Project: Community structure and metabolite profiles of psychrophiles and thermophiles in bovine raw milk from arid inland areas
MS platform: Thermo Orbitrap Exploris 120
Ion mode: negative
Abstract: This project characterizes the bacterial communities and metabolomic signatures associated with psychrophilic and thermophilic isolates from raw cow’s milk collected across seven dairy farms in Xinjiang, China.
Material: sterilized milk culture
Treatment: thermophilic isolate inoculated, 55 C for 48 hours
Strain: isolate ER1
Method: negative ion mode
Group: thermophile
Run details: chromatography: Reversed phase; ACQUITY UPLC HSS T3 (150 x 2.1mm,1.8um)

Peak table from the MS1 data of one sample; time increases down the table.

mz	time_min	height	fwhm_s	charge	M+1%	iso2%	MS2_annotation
491.2666	5.97	6.8e5	3	1	32	6
537.2721	5.97	3.2e5	3	1	31	-
527.2434	5.97	3.0e5	2	1	28	31
639.1216	5.98	2.6e5	4	-	-	-
439.1046	5.98	1.8e6	48	-	-	-
117.9288	5.98	2.3e5	3	-	-	-
100.9337	6.00	1.3e6	3	-	-	-
498.0754	6.00	6.2e5	48	-	-	-
767.1487	6.00	2.0e5	3	1	23	-
117.9287	6.01	2.4e5	1	-	-	-
591.4638	6.04	3.6e5	40	1	42	-
339.1664	6.04	3.4e5	2	1	21	-
100.9338	6.05	1.3e6	3	-	-	-
473.2826	6.05	2.7e6	2	1	31	6
517.1256	6.05	1.4e6	6	1	20	3
703.1340	6.05	2.6e5	4	-	-	-
831.1590	6.05	1.9e5	3	-	-	-
875.4215	6.06	4.2e5	2	1	62	30
617.1562	6.07	3.0e5	3	1	26	-
381.2317	6.08	7.1e5	2	1	19	-
441.1015	6.08	2.4e5	45	-	-	-
295.2280	6.09	5.7e5	3	1	22	-
332.2809	6.09	2.3e5	6	1	17	-
500.0727	6.09	3.0e5	48	-	-	-
464.1266	6.11	2.9e6	44	-	-	-
499.0718	6.11	9.6e5	49	-	-	-
524.0936	6.11	6.2e5	45	-	-	-
466.1239	6.11	4.5e5	39	1	25	-
519.0660	6.11	3.8e5	58	-	-	-
169.8341	6.11	3.4e5	65	-	-	-
116.9287	6.12	2.1e6	8	-	-	-
581.1385	6.13	4.2e6	5	1	22	3
134.8948	6.13	2.0e6	20	-	-	-
100.9338	6.13	1.4e6	4	-	-	-
767.1486	6.13	2.9e5	4	-	-	-
116.9286	6.13	2.1e6	1	-	-	-
497.0746	6.13	1.7e6	47	-	-	-
465.1276	6.13	9.5e5	42	-	-	-
167.8368	6.13	2.8e5	60	-	-	-
571.1100	6.13	2.2e5	5	1	18	34
681.1687	6.13	3.8e5	3	1	28	-
525.0940	6.13	2.6e5	41	-	-	-
425.2578	6.15	4.7e5	2	1	20	-
269.2124	6.15	3.4e5	6	1	21	-
402.1318	6.15	2.3e5	30	-	-	-
899.4678	6.15	2.1e5	3	1	60	-
872.4488	6.16	3.6e6	3	1	55	47
533.1205	6.16	1.6e6	3	1	18	3
882.4774	6.16	3.6e5	2	1	51	15
313.0787	6.16	8.6e6	2	1	22	14
117.9288	6.16	2.8e5	7	-	-	-
359.0841	6.16	2.3e5	3	1	22	-
297.0474	6.17	1.0e6	2	-	-	-
831.1593	6.17	3.3e5	4	1	29	-
298.0469	6.17	2.2e5	2	-	-	-
100.9338	6.17	1.4e6	4	-	-	-
116.9287	6.18	2.0e6	4	-	-	-
645.1512	6.19	6.3e6	4	1	24	4
745.1813	6.19	4.9e5	3	1	19	-
663.1449	6.19	2.5e5	4	-	-	-
551.3086	6.19	1.9e5	21	-	-	-
717.0819	6.19	3.3e5	5	1	36	-
607.4224	6.19	3.3e5	18	-	-	-
635.1225	6.19	3.2e5	4	1	28	35
117.9288	6.19	2.4e5	2	-	-	-
469.2840	6.19	2.2e5	2	1	26	-
295.1404	6.22	2.6e6	2	1	14	6
249.1349	6.22	1.2e6	2	1	8	7
597.1335	6.22	3.6e6	3	1	21	3
116.9287	6.22	2.1e6	1	-	-	-
614.1209	6.22	3.2e5	2	-	-	-
895.1714	6.22	3.2e5	4	1	31	-
100.9338	6.23	1.4e6	4	-	-	-
809.1934	6.23	3.8e5	3	1	29	-
101.9339	6.23	2.1e5	55	-	-	-
144.9236	6.24	6.4e5	49	-	-	-
483.2062	6.24	3.4e5	2	1	32	-
727.1588	6.24	2.3e5	9	1	20	-
709.1636	6.25	6.4e6	4	1	26	4
781.0940	6.25	4.6e5	4	1	35	15
809.0890	6.25	4.5e5	4	1	32	11
699.1349	6.25	4.3e5	4	1	23	32
100.9338	6.25	1.3e6	1	-	-	-
959.1833	6.26	2.7e5	4	1	34	-
489.2776	6.27	3.6e5	2	1	32	-
448.1375	6.27	8.3e5	34	-	-	-
873.2056	6.27	3.4e5	3	1	31	-
293.2125	6.27	2.2e5	3	-	-	-
661.1461	6.28	3.8e6	3	1	29	-
100.9338	6.28	1.4e6	4	-	-	-
666.0607	6.28	8.2e5	3	1	47	12
678.1363	6.28	5.2e5	2	1	26	-
733.0768	6.28	2.0e5	2	1	36	-
997.6231	6.28	2.0e5	3	-	-	-
401.1309	6.28	8.2e5	34	-	-	-
449.1334	6.28	4.2e5	30	1	28	-
271.2280	6.28	2.3e5	4	-	-	-
447.1365	6.29	2.6e6	31	-	-	-
773.1758	6.29	5.7e6	4	1	28	4
873.1010	6.29	6.9e5	3	1	37	13
845.1059	6.29	4.8e5	3	1	41	-
763.1464	6.29	3.3e5	4	1	34	43
920.4487	6.31	5.2e6	3	1	54	45
742.1488	6.31	3.7e5	3	-	-	-
102.2736	6.31	2.4e5	2	-	-	-
725.1586	6.32	2.6e6	3	1	38	-
930.4780	6.32	8.0e5	2	1	49	19
947.4683	6.32	2.7e5	2	1	61	17
884.4701	6.32	2.2e5	2	1	56	82
937.1140	6.33	7.4e5	4	1	43	13
827.1589	6.33	2.9e5	3	1	33	38
909.1191	6.33	3.8e5	4	1	45	-
789.1710	6.36	2.0e6	2	1	46	-
535.1329	6.36	4.3e5	3	1	19	-
806.1615	6.36	2.8e5	3	1	34	-
160.9356	6.36	2.7e5	42	-	-	-
797.2400	6.36	2.7e5	2	1	47	-
587.1260	6.36	2.4e5	53	1	57	-
889.0964	6.36	2.2e5	2	1	37	-
507.1034	6.37	6.1e5	37	-	-	-
297.2438	6.38	4.8e5	8	1	22	-
853.1832	6.39	1.8e6	2	1	46	-
647.0921	6.39	3.0e5	45	-	-	-
870.1733	6.39	2.7e5	2	1	39	-
953.1087	6.39	2.5e5	2	1	41	-
599.1459	6.40	6.1e5	2	1	21	-
581.0135	6.40	3.6e5	2	1	23	66
535.0086	6.40	2.1e5	2	-	-	-
526.0915	6.40	1.9e5	9	1	32	-
116.9287	6.41	2.3e6	11	-	-	-
327.1124	6.41	4.9e5	29	1	24	-
489.2777	6.41	3.3e5	2	1	27	-
223.0285	6.41	3.6e5	4	-	-	-
508.1042	6.42	2.4e5	35	-	-	-
499.6448	6.42	4.2e5	2	-	-	-
469.6465	6.42	2.5e5	2	-	-	-
529.6429	6.43	1.4e6	2	1	13	17
917.1957	6.43	1.2e6	2	-	-	-
527.6474	6.43	3.5e5	2	-	-	-
937.2162	6.43	2.7e5	5	-	-	-
116.9287	6.43	2.2e6	1	-	-	-
221.1548	6.43	8.2e5	2	1	16	-
709.5124	6.43	1.9e5	8	-	-	-
663.1582	6.44	4.5e5	3	1	27	-
116.9287	6.44	2.2e6	3	-	-	-
645.0271	6.44	7.0e5	2	1	20	67
981.2079	6.45	7.2e5	3	-	-	-
649.4652	6.45	2.6e5	2	-	-	-
509.1005	6.45	2.1e5	8	1	35	-
419.0507	6.45	2.0e5	3	1	38	-
373.0453	6.45	2.2e5	2	1	23	-
837.1881	6.46	5.0e6	8	1	31	5
899.5538	6.46	3.0e5	2	1	57	54
727.1701	6.48	3.8e5	3	1	23	-
789.1709	6.48	1.2e6	4	-	-	-
973.1305	6.48	3.4e5	6	1	47	-
709.0396	6.49	4.3e5	3	1	18	71
100.1348	6.49	2.5e5	3	-	-	-
132.9003	6.49	2.0e5	31	-	-	-
901.2006	6.49	5.4e6	6	1	34	6
918.1933	6.49	7.6e5	13	-	-	-
891.1714	6.50	2.7e5	5	-	-	-
853.1832	6.50	1.3e6	4	-	-	-
982.2059	6.50	8.3e5	7	1	27	-
791.1819	6.50	3.7e5	3	1	24	-
564.3449	6.50	2.7e5	25	-	-	-
233.1548	6.51	2.3e6	2	1	18	-
116.9287	6.51	2.3e6	2	-	-	-
955.1836	6.51	2.8e5	4	1	44	42
107.2475	6.51	2.6e5	4	-	-	-
965.2129	6.51	5.9e6	5	1	32	7
773.0542	6.52	2.0e5	3	-	-	-
247.1705	6.52	7.8e5	2	1	17	-
543.1356	6.53	3.7e5	2	1	38	-
855.1892	6.53	3.0e5	5	1	27	-
917.1957	6.54	1.4e6	3	-	-	-
223.0285	6.54	3.2e5	3	-	-	-
373.0453	6.55	2.9e5	3	1	27	-
919.1982	6.55	2.7e5	10	1	26	-
233.9884	6.55	1.7e6	2	1	14	63
981.2080	6.56	1.3e6	3	-	-	-
419.0508	6.56	3.1e5	3	1	31	-
237.9825	6.56	2.1e5	2	-	-	-
116.9287	6.56	2.2e6	4	-	-	-
199.1704	6.56	6.6e5	3	1	17	-
457.2117	6.57	6.9e5	2	1	33	14
393.1955	6.57	6.5e5	2	1	26	-
447.1828	6.57	5.9e5	2	1	31	44
411.2061	6.57	2.3e5	2	-	-	-
353.2122	6.57	3.1e6	2	1	26	2	C23H29O3-
474.2019	6.57	5.4e5	2	1	34	16
727.1706	6.59	2.7e5	6	1	24	-
371.0661	6.59	7.3e5	3	1	27	22
136.8918	6.60	1.2e6	37	-	-	-
295.2281	6.60	2.7e5	10	-	-	-
791.1828	6.61	3.0e5	6	-	-	-
135.8949	6.63	4.5e5	34	-	-	-
134.8948	6.63	3.6e6	38	-	-	-
269.2488	6.64	4.0e5	6	1	18	-
443.2467	6.65	3.6e5	9	1	29	-
